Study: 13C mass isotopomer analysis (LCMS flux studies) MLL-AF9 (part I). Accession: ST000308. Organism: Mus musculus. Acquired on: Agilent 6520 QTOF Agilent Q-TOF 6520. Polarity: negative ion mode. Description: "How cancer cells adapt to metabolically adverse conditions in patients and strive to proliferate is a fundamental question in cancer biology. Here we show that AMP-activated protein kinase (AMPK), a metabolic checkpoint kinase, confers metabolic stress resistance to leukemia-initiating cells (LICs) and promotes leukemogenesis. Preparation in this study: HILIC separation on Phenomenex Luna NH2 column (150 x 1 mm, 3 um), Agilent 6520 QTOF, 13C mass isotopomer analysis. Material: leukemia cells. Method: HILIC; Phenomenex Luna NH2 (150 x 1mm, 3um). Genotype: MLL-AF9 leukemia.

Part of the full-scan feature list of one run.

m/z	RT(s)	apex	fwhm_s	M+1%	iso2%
850.654	1959	1.4e3	71	-	-
628.542	1960	2.2e3	187	-	-
345.086	1961	2.2e3	18	-	-
331.098	1961	1.5e3	34	-	-
445.228	1962	1.4e3	50	37	-
330.079	1963	1.4e3	50	-	-
232.922	1964	1.7e3	33	-	-
312.907	1966	1.7e3	60	-	-
248.044	1966	1.3e3	65	-	-
678.538	1967	1.3e3	15	-	-
359.112	1968	1.3e3	8	-	-
466.146	1970	1.9e3	16	-	-
235.179	1970	1.8e3	19	-	-
525.143	1970	1.7e3	115	-	-
393.277	1970	1.5e3	168	-	-
289.058	1972	2.4e3	115	-	-
687.587	1974	1.9e3	75	-	-
671.619	1975	1.3e3	10	-	-
359.117	1977	1.3e3	32	-	-
784.559	1978	1.4e3	20	-	-
687.576	1978	1.3e3	11	-	-
208.933	1982	2.2e3	150	-	-
331.099	1983	1.4e3	23	-	-
332.915	1983	1.3e3	58	-	-
800.574	1983	1.3e3	60	-	-
283.263	1984	2.8e3	36	-	-
854.609	1985	1.6e3	21	50	60
648.468	1985	1.5e3	102	-	-
675.337	1985	1.3e3	52	66	-
662.539	1987	2.5e3	72	-	-
736.530	1988	4.4e3	110	-	-
235.178	1988	1.8e3	9	-	-
445.230	1988	1.5e3	11	-	-
670.613	1989	2.9e3	113	-	-
632.512	1991	1.6e3	88	-	-
345.088	1992	2.7e3	28	-	-
687.586	1992	1.8e3	25	-	-
671.612	1993	1.3e3	18	-	-
625.459	1994	2.0e3	80	-	-
445.130	1995	2.6e3	176	-	-
737.533	1995	2.5e3	120	-	-
407.154	1995	1.4e3	106	-	-
704.555	1995	1.4e3	19	-	-
312.907	1997	2.0e3	44	-	-
850.668	1997	1.7e3	7	-	-
854.611	1997	1.5e3	27	-	-
765.582	1999	1.6e3	84	-	-
259.920	1999	1.4e3	56	-	-
465.151	2000	4.6e3	24	-	-
393.277	2000	1.4e3	61	-	-
345.091	2001	2.5e3	12	-	-
678.544	2001	1.5e3	92	-	-
329.091	2002	1.8e3	159	-	-
248.042	2003	1.7e3	21	-	-
837.622	2004	1.6e3	133	-	-
370.242	2004	1.3e3	104	-	-
828.587	2005	4.6e3	79	54	-
289.057	2006	2.3e3	38	-	-
445.228	2006	1.4e3	24	-	-
705.552	2006	1.3e3	31	-	-
259.919	2007	1.4e3	12	-	-
331.102	2008	1.5e3	12	-	-
257.924	2010	2.0e3	60	-	-
852.637	2012	1.7e3	58	-	-
331.099	2012	1.4e3	66	-	-
232.924	2013	2.1e3	93	-	-
671.610	2014	1.5e3	16	-	-
271.099	2015	2.2e3	137	-	-
672.605	2018	1.2e3	84	-	-
465.150	2019	4.7e3	42	-	-
556.485	2020	2.8e3	82	-	-
393.273	2021	1.3e3	8	-	-
675.335	2023	1.5e3	44	61	-
678.537	2023	1.3e3	11	-	-
388.131	2024	1.4e3	61	-	-
257.925	2024	1.3e3	36	-	-
854.615	2025	1.6e3	49	-	-
687.596	2026	1.7e3	24	53	-
271.152	2026	1.3e3	28	-	-
261.056	2028	1.7e3	150	-	-
865.608	2030	1.4e3	15	-	-
712.529	2033	1.5e3	53	-	-
824.551	2033	1.5e3	11	-	-
671.617	2034	1.5e3	88	-	-
345.090	2035	2.4e3	13	-	-
704.561	2040	2.1e3	45	-	-
391.287	2041	2.5e3	57	-	-
289.058	2042	2.1e3	54	-	-
359.117	2043	1.6e3	26	-	-
330.078	2044	1.5e3	13	-	-
824.541	2044	1.4e3	5	-	-
388.129	2046	1.3e3	28	-	-
466.160	2049	1.7e3	10	-	-
465.150	2053	4.3e3	12	-	-
657.551	2053	1.2e3	12	-	-
516.147	2055	1.2e3	9	-	-
838.530	2057	1.5e3	37	60	-
703.523	2061	1.7e3	15	-	-
256.235	2061	1.3e3	30	-	-
850.661	2064	1.7e3	74	-	-
249.974	2064	1.4e3	86	-	-
393.281	2064	1.3e3	18	-	-
466.154	2065	1.8e3	12	-	-
345.091	2066	2.5e3	27	-	-
863.659	2070	1.7e3	11	-	-
465.157	2071	4.8e3	18	-	-
823.584	2071	1.5e3	12	-	-
809.583	2072	1.6e3	75	-	-
981.020	2075	1.6e3	237	-	-
997.015	2076	1.3e3	30	-	-
465.152	2077	4.1e3	6	-	-
345.087	2077	2.0e3	12	-	-
311.167	2082	1.3e3	60	-	-
466.155	2083	1.7e3	24	-	-
798.578	2092	1.8e3	41	-	-
